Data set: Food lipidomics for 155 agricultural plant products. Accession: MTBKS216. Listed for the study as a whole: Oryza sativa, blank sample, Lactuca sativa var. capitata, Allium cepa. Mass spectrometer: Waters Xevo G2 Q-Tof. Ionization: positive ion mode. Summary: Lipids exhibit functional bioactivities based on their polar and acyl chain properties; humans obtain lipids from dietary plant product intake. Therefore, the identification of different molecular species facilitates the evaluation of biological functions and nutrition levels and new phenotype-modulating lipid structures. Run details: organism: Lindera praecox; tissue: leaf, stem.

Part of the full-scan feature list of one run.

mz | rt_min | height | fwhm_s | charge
937.8029 | 8.49 | 3.2e2 | 3 | -
690.5006 | 8.50 | 7.5e2 | 3 | -
824.8075 | 8.50 | 7.4e2 | 4 | -
853.7228 | 8.50 | 7.4e2 | 6 | 1
862.7935 | 8.50 | 6.7e2 | 3 | -
878.8124 | 8.50 | 5.1e2 | 5 | -
139.1202 | 8.50 | 4.8e2 | 3 | -
978.8655 | 8.50 | 4.6e2 | 5 | -
823.7935 | 8.50 | 4.1e2 | 4 | -
893.5378 | 8.50 | 3.7e2 | 8 | -
825.7724 | 8.50 | 3.3e2 | 3 | -
964.8631 | 8.51 | 9.6e2 | 5 | -
787.7156 | 8.51 | 8.5e2 | 3 | -
1144.3691 | 8.51 | 6.5e2 | 5 | -
838.7947 | 8.51 | 4.5e2 | 4 | -
913.8236 | 8.51 | 4.3e2 | 3 | -
851.7739 | 8.53 | 1.3e3 | 6 | -
926.8260 | 8.53 | 4.7e2 | 6 | -
965.8338 | 8.53 | 4.6e2 | 5 | -
747.7111 | 8.53 | 3.8e2 | 3 | -
766.7158 | 8.53 | 3.2e2 | 6 | -
545.5078 | 8.54 | 1.2e3 | 4 | -
990.8660 | 8.54 | 1.1e3 | 2 | -
904.8280 | 8.54 | 4.7e2 | 6 | -
114.0923 | 8.54 | 3.9e2 | 5 | -
129.1016 | 8.54 | 3.8e2 | 6 | -
953.8446 | 8.54 | 3.1e2 | 4 | -
703.7313 | 8.55 | 1.6e3 | 5 | 1
879.7373 | 8.55 | 1.4e3 | 7 | 1
722.7369 | 8.55 | 1.4e3 | 6 | 1
811.7599 | 8.55 | 1.0e3 | 8 | -
903.8079 | 8.55 | 1.0e3 | 3 | -
944.8354 | 8.56 | 1.0e3 | 5 | 1
824.7861 | 8.56 | 8.1e2 | 3 | -
1051.9237 | 8.56 | 3.4e2 | 6 | -
888.8205 | 8.56 | 3.4e2 | 8 | -
877.7926 | 8.57 | 1.6e3 | 7 | -
727.6696 | 8.57 | 1.1e3 | 6 | -
1008.8703 | 8.57 | 7.9e2 | 3 | -
723.7545 | 8.57 | 6.3e2 | 5 | -
